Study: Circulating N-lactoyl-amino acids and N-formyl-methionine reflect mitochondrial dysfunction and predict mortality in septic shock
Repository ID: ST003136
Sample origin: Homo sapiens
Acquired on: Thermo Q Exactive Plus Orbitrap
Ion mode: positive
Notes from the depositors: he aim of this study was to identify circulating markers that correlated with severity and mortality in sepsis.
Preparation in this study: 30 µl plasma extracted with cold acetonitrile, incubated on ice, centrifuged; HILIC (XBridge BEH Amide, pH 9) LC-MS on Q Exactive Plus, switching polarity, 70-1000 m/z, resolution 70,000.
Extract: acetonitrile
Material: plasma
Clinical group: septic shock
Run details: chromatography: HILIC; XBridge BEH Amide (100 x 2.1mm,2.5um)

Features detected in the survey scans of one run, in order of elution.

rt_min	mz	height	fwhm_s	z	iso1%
1.66	372.310	5.9e5	6	-	-
1.66	365.232	3.5e5	13	-	-
1.66	394.294	3.3e5	6	-	-
1.66	330.246	1.8e5	5	-	-
1.66	151.099	1.3e5	7	-	-
1.66	272.105	1.2e5	14	-	-
1.66	316.111	1.2e5	11	-	-
1.68	80.049	1.1e6	32	-	-
1.68	285.123	3.0e5	35	-	-
1.68	179.128	2.6e5	13	-	-
1.68	192.101	2.2e5	19	-	-
1.68	166.050	1.4e5	9	-	-
1.68	152.128	1.3e5	7	-	-
1.70	299.139	1.1e6	6	1	16
1.70	583.254	9.1e5	7	1	39
1.70	153.078	8.5e5	13	-	-
1.70	358.295	4.8e5	6	-	-
1.70	156.102	3.6e5	13	-	-
1.70	570.355	3.2e5	5	-	-
1.70	87.062	1.7e5	6	-	-
1.70	392.279	1.6e5	5	-	-
1.70	87.055	9.7e4	40	-	-
1.70	342.080	9.4e4	12	-	-
1.70	166.053	9.0e4	5	-	-
1.72	510.355	1.1e6	5	-	-
1.72	546.356	9.3e5	5	1	37
1.72	508.376	5.5e5	4	1	23
1.72	356.279	5.1e5	5	-	-
1.72	542.323	5.0e5	5	-	-
1.72	366.263	3.2e5	5	-	-
1.72	86.096	2.4e5	68	-	-
1.72	104.107	2.3e5	7	-	-
1.72	528.309	1.9e5	5	-	-
1.72	218.065	1.6e5	13	-	-
1.72	442.352	1.5e5	5	-	-
1.72	818.637	1.4e5	21	-	-
1.72	548.371	1.3e5	5	-	-
1.72	172.072	1.2e5	94	-	-
1.72	283.108	8.3e4	12	-	-
1.72	192.105	7.4e4	11	-	-
1.72	93.021	6.0e4	22	-	-
1.74	518.322	9.6e5	5	1	25
1.74	480.308	9.3e5	6	1	25
1.74	302.215	3.5e5	5	-	-
1.74	554.393	2.5e5	5	-	-
1.74	897.773	1.5e5	22	-	-
1.74	508.340	1.5e5	5	-	-
1.76	482.360	3.6e5	5	-	-
1.76	416.316	1.5e5	8	-	-
1.76	270.054	1.5e5	12	-	-
1.76	870.753	1.2e5	18	-	-
1.76	284.115	7.6e4	7	-	-
1.76	118.050	7.1e4	9	-	-
1.76	416.336	6.6e4	6	-	-
1.78	478.293	8.4e5	7	1	25
1.78	201.044	3.0e5	11	-	-
1.78	330.264	2.6e5	9	-	-
1.79	454.292	5.3e5	7	1	25
1.79	112.076	1.3e5	13	-	-
1.79	414.321	1.2e5	5	-	-
1.79	132.102	1.0e5	9	-	-
1.79	154.086	1.0e5	21	-	-
1.79	366.236	8.2e4	5	-	-
1.79	341.252	6.6e4	6	-	-
1.81	138.055	7.2e5	13	-	-
1.81	137.071	6.2e5	31	-	-
1.81	177.102	5.3e5	12	-	-
1.81	272.010	5.2e5	14	-	-
1.81	217.072	3.9e5	13	-	-
1.81	274.007	2.8e5	12	-	-
1.81	468.308	2.7e5	8	-	-
1.81	589.302	1.4e5	23	-	-
1.81	230.084	1.2e5	11	-	-
1.81	234.124	1.1e5	12	-	-
1.81	249.097	1.0e5	15	-	-
1.81	517.330	9.8e4	6	-	-
1.81	787.664	9.7e4	26	-	-
1.81	904.589	9.7e4	6	-	-
1.81	871.756	6.2e4	13	-	-
1.81	841.624	6.0e4	7	-	-
1.83	179.118	8.6e5	9	1	11
1.83	400.342	7.6e5	7	1	26
1.83	130.086	4.8e5	13	-	-
1.83	122.096	3.4e5	9	-	-
1.83	398.326	2.4e5	8	-	-
1.83	144.102	2.0e5	14	-	-
1.83	677.549	1.3e5	6	-	-
1.83	102.055	1.3e5	18	-	-
1.83	115.050	6.1e4	11	-	-
1.85	256.110	6.5e5	12	1	14
1.85	588.248	2.6e5	7	1	38
1.85	896.769	2.3e5	25	-	-
1.85	196.144	1.4e5	12	-	-
1.85	396.311	1.3e5	7	-	-
1.85	339.201	1.0e5	8	-	-
1.85	159.080	8.8e4	35	-	-
1.85	868.653	6.6e4	6	-	-
1.87	370.295	7.8e5	8	-	-
1.87	192.159	7.0e5	11	-	-
1.87	288.082	4.8e5	13	1	16
1.87	230.048	4.7e5	18	-	-
1.87	225.999	3.8e5	21	-	-
1.87	205.086	3.0e5	16	-	-
1.87	372.311	2.6e5	9	-	-
1.87	277.130	1.8e5	11	-	-
1.87	167.039	1.2e5	13	-	-
1.87	98.060	1.0e5	30	-	-
1.87	304.077	1.0e5	16	-	-
1.87	392.091	9.8e4	23	-	-
1.87	333.075	7.5e4	5	-	-
1.87	144.023	6.4e4	5	-	-
1.89	227.060	9.3e5	13	-	-
1.89	267.052	9.0e5	12	1	10
1.89	303.123	6.5e5	11	-	-
1.89	125.004	2.5e5	12	-	-
1.89	318.052	1.9e5	18	-	-
1.89	607.269	1.7e5	8	-	-
1.89	145.076	1.3e5	30	-	-
1.89	330.246	1.3e5	7	-	-
1.89	218.093	1.1e5	21	-	-
1.89	88.039	9.0e4	15	-	-
1.89	535.208	8.6e4	11	-	-
1.89	105.033	8.3e4	9	-	-
1.89	248.063	8.1e4	13	-	-
1.89	365.213	7.6e4	6	-	-
1.89	141.066	7.4e4	8	-	-
1.89	796.524	6.8e4	13	-	-
1.91	256.073	9.4e5	16	1	12
1.91	874.785	8.6e5	37	1	62
1.91	181.072	6.6e5	14	-	-
1.91	872.769	5.7e5	29	1	59
1.91	198.033	5.1e5	14	-	-
1.91	396.111	4.4e5	20	1	25
1.91	898.784	3.8e5	29	1	70
1.91	900.800	3.5e5	41	1	60
1.91	70.029	2.7e5	12	-	-
1.91	511.115	2.6e5	8	-	-
1.91	178.090	2.5e5	13	-	-
1.91	213.098	2.1e5	11	-	-
1.91	848.769	1.8e5	32	1	46
1.91	283.026	1.7e5	13	-	-
1.91	361.183	1.4e5	13	-	-
1.91	316.154	1.3e5	18	-	-
1.91	321.217	1.0e5	21	-	-
1.91	328.231	9.4e4	22	-	-
1.91	377.185	9.4e4	21	-	-
1.91	149.071	9.1e4	13	-	-
1.91	846.754	9.1e4	28	-	-
1.91	195.034	8.8e4	11	-	-
1.91	252.030	8.2e4	8	-	-
1.91	186.058	7.4e4	11	-	-
1.91	99.001	7.4e4	9	-	-
1.91	170.038	7.2e4	9	-	-
1.93	256.175	2.1e5	14	-	-
1.93	283.175	1.8e5	16	-	-
1.93	915.811	1.4e5	32	-	-
1.93	188.176	1.0e5	81	-	-
1.93	913.796	9.4e4	26	-	-
1.93	132.044	8.6e4	11	-	-
1.93	477.173	7.3e4	13	-	-
1.93	301.205	6.8e4	12	-	-
1.93	574.232	6.8e4	8	-	-
1.95	303.101	7.1e4	14	-	-
1.95	354.169	6.4e4	8	-	-
1.97	123.055	8.7e5	12	-	-
1.97	255.088	1.1e5	25	-	-
1.97	158.060	9.9e4	20	-	-
1.97	326.709	7.6e4	21	-	-
1.97	228.063	7.0e4	9	-	-
1.97	172.097	6.1e4	6	-	-
1.97	173.071	6.1e4	27	-	-
1.99	432.280	1.1e6	18	1	20
1.99	175.087	9.7e5	13	1	11
1.99	195.123	7.1e5	13	1	9
1.99	239.149	6.4e5	14	1	13
1.99	344.228	6.0e5	15	1	16
1.99	314.060	1.6e5	19	-	-
1.99	162.091	1.2e5	13	-	-
1.99	184.170	8.6e4	6	-	-
1.99	327.202	8.1e4	12	-	-
1.99	314.070	6.6e4	8	-	-
1.99	119.090	6.6e4	22	-	-
2.01	476.306	1.1e6	19	-	-
2.01	388.254	1.0e6	16	1	18
2.01	300.201	4.2e5	18	-	-
2.01	350.020	3.2e5	16	-	-
2.01	241.062	2.4e5	14	-	-
2.01	371.163	2.2e5	14	-	-
2.01	690.562	8.2e4	7	-	-
2.01	437.235	7.9e4	15	-	-
2.01	133.086	7.6e4	7	-	-
2.01	89.060	7.6e4	11	-	-
2.01	305.157	7.1e4	10	-	-
2.01	222.112	6.4e4	20	-	-
2.01	142.086	6.2e4	8	-	-
2.01	512.334	6.1e4	5	-	-
2.01	265.203	5.9e4	19	-	-
2.03	165.066	2.5e5	13	-	-
2.03	174.112	2.2e5	22	-	-
2.03	604.353	1.5e5	21	-	-
